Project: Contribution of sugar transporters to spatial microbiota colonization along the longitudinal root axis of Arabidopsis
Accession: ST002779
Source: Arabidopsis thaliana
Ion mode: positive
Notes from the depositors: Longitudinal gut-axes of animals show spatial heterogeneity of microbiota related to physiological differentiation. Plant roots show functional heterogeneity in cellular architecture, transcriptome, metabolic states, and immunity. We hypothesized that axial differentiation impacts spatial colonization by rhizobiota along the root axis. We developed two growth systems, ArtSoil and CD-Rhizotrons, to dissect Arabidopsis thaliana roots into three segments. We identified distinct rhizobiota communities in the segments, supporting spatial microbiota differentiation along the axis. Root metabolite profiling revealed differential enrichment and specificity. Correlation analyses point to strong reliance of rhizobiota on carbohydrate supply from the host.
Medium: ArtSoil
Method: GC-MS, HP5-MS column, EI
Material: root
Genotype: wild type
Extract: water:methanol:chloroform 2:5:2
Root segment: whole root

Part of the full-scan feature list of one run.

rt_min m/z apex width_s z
22.75 399.010 8.1e3 3 -
22.75 339.044 7.6e3 3 1
22.75 475.010 7.1e3 3 1
22.75 489.063 6.0e3 3 1
22.75 205.058 5.9e3 3 -
22.75 460.960 5.9e3 3 1
22.75 403.006 5.4e3 1 -
22.75 413.061 4.8e3 2 1
22.75 145.087 4.3e3 3 -
22.75 359.068 4.2e3 3 1
22.75 280.078 4.1e3 3 -
22.75 131.067 4.0e3 2 -
22.75 579.130 3.8e3 3 -
22.75 400.011 3.7e3 3 -
22.75 266.026 3.5e3 4 -
22.76 324.991 1.3e4 4 1
22.76 577.131 8.7e3 3 -
22.76 248.990 5.3e3 101 -
22.76 131.037 5.0e3 37 -
22.76 299.071 4.3e3 5 1
22.76 359.065 3.7e3 3 1
22.76 458.980 3.6e3 3 -
22.78 133.015 6.8e3 4 -
22.78 69.070 3.9e3 3 -
22.79 129.070 3.7e3 4 -
22.81 118.999 3.5e3 62 -
22.84 327.025 9.4e3 5 -
22.87 470.396 5.8e3 2 1
22.91 343.035 4.0e3 8 -
22.92 297.135 1.6e4 2 1
22.95 327.029 8.9e3 8 -
22.95 217.098 5.7e3 4 -
22.99 482.397 1.9e4 2 1
23.00 192.996 4.4e3 11 -
23.03 192.998 3.9e3 2 -
23.06 297.135 6.2e3 2 1
23.08 254.018 5.0e3 1 -
23.15 343.034 3.6e3 4 -
23.16 69.070 8.7e3 2 -
23.16 149.132 8.4e3 2 1
23.16 173.133 7.9e3 2 -
23.16 341.320 5.1e3 2 -
23.16 201.164 4.6e3 2 1
23.16 144.092 3.6e3 2 -
23.16 247.243 3.6e3 2 -
23.16 315.305 3.5e3 2 -
23.16 367.338 2.8e4 2 1
23.16 95.086 2.3e4 2 1
23.16 145.102 2.1e4 2 -
23.16 121.101 1.9e4 2 1
23.16 147.112 1.8e4 2 -
23.16 107.085 1.8e4 2 -
23.16 119.086 1.7e4 2 -
23.16 91.054 1.7e4 2 -
23.16 255.212 1.6e4 2 1
23.16 342.330 1.5e4 2 -
23.16 161.133 1.3e4 2 -
23.16 109.101 1.2e4 2 1
23.16 135.116 1.1e4 2 -
23.16 457.388 1.0e4 2 1
23.16 261.259 1.0e4 2 1
23.16 160.124 9.7e3 2 -
23.16 327.029 9.1e3 9 -
23.16 213.165 9.1e3 2 -
23.16 117.069 8.4e3 2 -
23.16 83.085 6.6e3 2 -
23.16 71.085 6.6e3 2 -
23.16 123.117 6.1e3 2 -
23.16 146.108 6.0e3 2 -
23.16 157.101 5.7e3 2 -
23.16 175.148 5.3e3 2 1
23.16 148.122 5.3e3 2 -
23.16 177.164 5.2e3 2 -
23.16 189.164 5.1e3 2 1
23.16 111.117 4.8e3 2 1
23.16 259.243 4.7e3 2 -
23.16 215.180 4.6e3 2 -
23.16 185.133 4.0e3 2 -
23.16 171.117 4.0e3 2 -
23.16 85.101 4.0e3 2 -
23.16 162.139 3.7e3 2 -
23.16 187.148 3.6e3 2 -
23.16 340.314 3.6e3 2 -
23.16 233.227 3.6e3 2 1
23.16 273.258 3.5e3 2 -
23.16 105.070 2.1e4 2 -
23.16 81.070 1.9e4 2 1
23.16 93.070 1.4e4 2 -
23.16 133.101 1.4e4 2 -
23.16 159.117 1.3e4 2 -
23.16 131.084 1.2e4 2 -
23.16 163.148 1.1e4 2 1
23.16 143.087 1.1e4 2 -
23.16 67.054 9.6e3 2 1
23.16 120.093 9.2e3 2 -
23.16 217.195 7.2e3 2 -
23.16 97.101 7.1e3 2 1
23.16 203.180 6.6e3 2 1
23.16 155.088 6.4e3 2 -
23.16 199.149 5.2e3 2 -
23.16 132.091 4.4e3 2 -
23.16 134.108 4.2e3 2 -
23.16 137.132 3.5e3 2 -
23.17 106.076 4.1e3 2 -
23.17 158.108 3.5e3 2 -
23.17 343.037 3.6e3 18 -
23.17 331.066 6.2e3 162 -
23.18 327.028 9.4e3 6 -
23.18 133.017 7.6e3 102 -
23.19 258.119 2.5e4 2 1
23.19 257.112 1.7e4 2 -
23.19 232.116 1.3e4 2 1
23.19 159.069 8.9e3 2 1
23.19 243.105 7.6e3 2 -
23.19 218.107 4.4e3 2 -
23.19 362.168 3.7e3 2 -
23.19 103.056 3.6e3 4 -
23.19 217.103 1.5e4 3 -
23.19 361.170 1.0e4 2 -
23.19 191.090 4.6e3 3 1
23.19 169.069 4.3e3 2 -
23.25 221.086 1.1e4 3 1
23.25 295.104 5.0e3 3 -
23.25 369.123 4.2e3 2 -
23.29 192.997 4.0e3 8 -
23.35 173.133 2.5e4 2 -
23.35 282.235 2.3e4 2 -
23.35 372.287 1.7e4 2 1
23.35 281.227 1.4e4 2 -
23.35 267.212 1.1e4 2 1
23.35 353.321 8.3e3 2 -
23.35 163.149 7.2e3 2 -
23.35 217.195 6.8e3 2 1
23.35 183.118 6.5e3 2 -
23.35 92.060 6.4e3 2 -
23.35 172.124 6.0e3 2 -
23.35 366.330 5.0e3 2 1
23.35 122.107 4.9e3 2 -
23.35 330.238 4.4e3 2 -
23.35 128.062 4.3e3 2 -
23.35 156.093 4.2e3 2 -
23.35 103.055 4.0e3 3 -
23.35 177.164 3.6e3 2 -
23.35 95.086 3.6e4 2 -
23.35 355.338 3.5e4 2 1
23.35 213.165 3.4e4 2 1
23.35 351.307 3.1e4 2 -
23.35 131.085 3.1e4 2 -
23.35 67.054 3.0e4 2 1
23.35 143.087 2.7e4 2 -
23.35 161.133 2.6e4 2 1
23.35 121.101 2.5e4 2 -
23.35 97.101 2.4e4 2 1
23.35 109.101 2.3e4 2 -
23.35 215.181 2.3e4 2 1
23.35 354.330 2.3e4 2 -
23.35 157.102 2.1e4 2 -
23.35 469.390 1.9e4 2 1
23.35 199.149 1.9e4 2 -
23.35 135.117 1.8e4 2 1
23.35 343.247 1.8e4 2 -
23.35 117.070 1.8e4 2 -
23.35 254.202 1.8e4 2 -
23.35 257.227 1.6e4 2 1
23.35 171.118 1.5e4 2 -
23.35 185.133 1.5e4 2 -
23.35 120.093 1.5e4 2 -
23.35 271.243 1.4e4 2 1
23.35 352.312 1.4e4 2 -
23.35 160.123 1.4e4 2 -
23.35 123.117 1.3e4 2 -
23.35 227.180 1.3e4 2 -
23.35 158.109 1.3e4 2 -
23.35 155.088 1.2e4 2 -
23.35 283.241 1.2e4 2 1
23.35 149.133 1.2e4 2 1
23.35 201.165 1.1e4 2 1
23.35 146.108 1.1e4 2 -
23.35 187.149 1.1e4 2 -
23.35 241.195 1.1e4 2 -
23.35 239.180 1.1e4 2 -
23.35 228.188 1.1e4 2 -
23.35 344.252 1.1e4 2 -
23.35 71.086 1.0e4 2 -
23.35 189.164 1.0e4 2 1
23.35 169.103 9.4e3 2 -
23.35 132.092 9.2e3 2 -
23.35 197.133 9.1e3 2 -
23.35 175.149 8.9e3 2 1
23.35 229.194 8.6e3 2 1
23.35 137.133 8.2e3 2 -
23.35 144.093 8.0e3 2 -
23.35 295.244 8.0e3 2 -
23.35 212.155 7.8e3 2 -
23.35 240.188 7.3e3 2 -
23.35 94.076 7.2e3 2 -
23.35 96.092 7.1e3 2 -
23.35 345.260 7.0e3 2 1
23.35 108.091 6.9e3 2 -
23.35 225.165 6.8e3 2 -
23.35 309.259 6.6e3 2 -
23.35 342.239 6.6e3 2 -
23.35 139.149 6.6e3 2 -
23.35 296.251 6.4e3 2 -
23.35 273.258 5.9e3 2 1
23.35 226.172 5.8e3 2 -
23.35 174.138 5.7e3 2 -
23.35 80.058 5.3e3 2 -
23.35 200.154 5.0e3 2 -
23.35 196.128 4.7e3 2 -
23.35 192.996 4.5e3 9 -
23.35 386.302 4.5e3 2 1
23.35 365.323 4.4e3 2 -
23.35 203.180 4.3e3 2 -
23.35 110.107 4.0e3 2 -
23.35 291.215 3.8e3 2 -
23.35 141.071 3.7e3 2 -
23.35 242.201 3.7e3 2 -
23.35 331.244 3.7e3 1 1
23.35 111.117 3.6e3 2 -
23.35 198.139 3.5e3 2 -
23.35 182.112 3.4e3 2 -
23.36 77.037 1.7e4 3 -
23.36 211.149 1.5e4 2 -
23.36 243.212 8.6e3 2 1
23.36 115.056 5.6e3 2 -
23.36 186.139 4.9e3 2 -
23.36 118.076 4.3e3 2 -
23.36 371.279 4.3e3 2 -
23.36 61.011 5.1e3 3 -
23.36 142.078 3.9e3 2 -
23.36 327.029 9.4e3 14 -
23.39 217.096 4.5e3 2 -
23.52 361.171 1.9e4 2 1
23.52 321.124 1.9e4 2 1
23.52 232.093 8.8e3 2 1
23.52 218.103 6.0e3 2 -
23.52 129.038 4.8e3 3 -
23.52 117.037 3.7e3 3 -
23.52 320.121 3.5e3 2 -
23.53 450.214 3.2e4 2 1
23.53 217.092 2.2e4 3 -
23.53 169.069 7.7e3 2 1
23.53 243.124 6.9e3 2 -
23.53 271.118 6.7e3 2 1
23.53 129.071 5.9e3 3 -
23.53 103.057 3.4e3 3 1
23.53 131.036 4.8e3 44 -
23.53 191.092 4.7e3 2 -
23.54 192.999 4.1e3 7 -
23.54 328.033 3.6e3 5 -
23.55 265.024 9.2e3 8 -
23.55 399.011 5.9e3 3 1
23.55 279.074 5.6e3 3 -
23.55 295.105 2.8e4 3 1
23.55 267.005 1.8e4 4 1
23.55 369.125 1.7e4 3 -
23.55 209.031 1.4e4 90 1
23.55 400.991 1.3e4 3 1
23.55 327.031 1.1e4 4 -
23.55 370.125 7.1e3 3 -
23.55 339.044 5.6e3 2 -
23.55 475.011 4.5e3 3 1
23.55 133.046 4.3e3 2 -
23.55 460.961 4.2e3 3 1
23.55 403.011 4.0e3 1 -
23.55 205.060 4.0e3 1 -
23.55 489.064 3.7e3 3 1
23.55 327.972 3.6e3 6 -
23.56 415.041 1.5e4 4 1
23.56 326.972 1.3e4 4 -
23.56 577.131 5.3e3 3 1
23.56 225.045 4.9e3 20 -
23.56 371.123 4.5e3 3 1
23.56 191.002 9.7e3 129 -
23.57 217.098 7.3e3 18 -
23.59 192.997 4.1e3 7 1
23.73 253.018 2.0e4 162 -
23.73 482.398 1.1e4 2 1
23.74 132.092 1.5e4 2 -
23.74 108.092 1.2e4 2 -
23.74 273.259 9.3e3 2 -
23.74 92.061 8.8e3 2 -
23.74 115.056 8.5e3 2 -
23.74 125.133 8.3e3 2 1
23.74 233.227 5.3e3 2 -
23.74 221.226 5.0e3 2 1
23.74 181.103 4.8e3 1 -
23.74 484.411 4.7e3 2 -
23.74 291.214 4.6e3 1 1
23.74 103.055 4.2e3 3 -
23.74 269.227 3.5e3 2 -
23.74 176.987 3.5e3 70 -
23.74 69.070 3.6e4 2 1
23.74 275.275 3.6e4 2 1
23.74 213.165 3.3e4 2 -
23.74 173.133 3.2e4 2 -
23.74 120.093 3.2e4 2 -
23.74 67.054 3.2e4 2 1
23.74 149.133 3.1e4 2 1
23.74 71.086 2.6e4 2 1
23.74 217.196 2.6e4 2 1
23.74 117.070 2.5e4 2 -
23.74 203.181 2.4e4 2 1
23.74 123.117 2.4e4 2 1
23.74 146.108 2.1e4 2 -
23.74 155.089 2.1e4 2 -
23.74 83.086 2.1e4 2 1
23.74 157.102 2.1e4 2 -
23.74 85.101 2.0e4 2 1
23.74 97.101 1.9e4 2 1
23.74 177.165 1.9e4 2 1
23.74 215.180 1.8e4 2 -
23.74 77.037 1.8e4 3 -
23.74 148.123 1.8e4 2 -
23.74 111.117 1.7e4 2 1
23.74 355.338 1.7e4 2 -
23.74 201.165 1.6e4 2 1
23.74 199.149 1.6e4 2 -
23.74 171.118 1.5e4 2 -
23.74 329.322 1.4e4 2 1
23.74 354.331 1.4e4 2 -
23.74 185.134 1.4e4 2 -
23.74 261.259 1.4e4 2 1
23.74 106.076 1.3e4 2 -
23.74 259.244 1.3e4 2 1
23.74 245.228 1.3e4 2 1
23.74 137.133 1.3e4 2 1
23.74 214.171 1.2e4 2 -
23.74 162.139 1.2e4 2 -
23.74 187.149 1.1e4 2 -
23.74 229.196 1.1e4 2 1
23.74 174.140 1.1e4 2 -
23.74 368.346 1.1e4 2 1
23.74 303.305 1.0e4 2 1
23.74 227.181 1.0e4 2 -
23.74 367.339 9.5e3 2 -
23.74 274.267 9.4e3 2 -
23.74 118.077 9.1e3 2 -
23.74 228.188 8.7e3 3 -
23.74 287.275 8.6e3 2 -
23.74 169.104 8.3e3 2 -
23.74 241.196 8.1e3 2 -
23.74 136.123 8.1e3 2 -
23.74 395.370 8.1e3 2 -
23.74 288.282 8.0e3 2 -
23.74 200.156 7.9e3 2 -
23.74 283.243 7.9e3 2 -
23.74 151.148 7.1e3 2 -
23.74 234.235 7.0e3 2 -
23.74 231.211 7.0e3 2 1
23.74 302.298 6.9e3 2 -
23.74 61.011 6.9e3 2 -
23.74 128.062 5.6e3 2 -
23.74 156.093 5.5e3 2 -
23.74 196.128 5.3e3 2 -
23.74 181.105 5.1e3 2 -
23.74 216.186 5.1e3 2 -
23.74 165.164 5.1e3 2 -
23.74 353.323 5.0e3 2 -
23.74 253.196 4.9e3 2 -
23.74 142.079 4.9e3 2 -
23.74 116.063 4.7e3 2 -
23.74 186.140 4.7e3 2 -
23.74 301.291 4.6e3 2 -
23.74 341.322 4.6e3 2 -
23.74 207.209 4.6e3 2 1
23.74 195.118 4.4e3 2 -
23.74 192.997 4.4e3 12 -
23.74 182.112 4.2e3 2 -
23.74 343.037 4.0e3 13 -
23.74 101.042 4.0e3 3 -
23.74 179.180 3.9e3 2 -
23.74 139.148 3.8e3 2 -
23.74 289.288 3.6e3 2 -
23.74 254.203 3.5e3 3 -
23.74 485.418 3.5e3 2 -
23.74 284.249 3.4e3 2 -
23.74 175.149 2.0e4 2 1
23.74 189.165 1.8e4 2 1
23.74 134.108 1.4e4 2 -
23.74 122.107 1.3e4 2 -
23.74 144.093 1.2e4 2 -
23.74 247.243 1.2e4 2 1
23.74 158.109 1.1e4 2 -
23.74 94.077 9.4e3 2 -
23.74 191.180 9.1e3 2 1
23.74 197.133 8.1e3 2 -
23.74 172.124 6.7e3 2 -
23.74 345.263 5.7e3 2 1
23.74 205.196 5.6e3 2 -
23.74 183.118 5.2e3 2 -
23.74 370.361 4.8e3 2 1
23.74 235.242 4.8e3 2 1
23.74 99.117 4.3e3 2 -
23.74 339.306 4.1e3 2 -
23.74 219.211 4.0e3 2 -
23.74 257.225 3.8e3 3 -
23.74 141.071 3.8e3 2 -
23.75 327.029 9.2e3 10 1
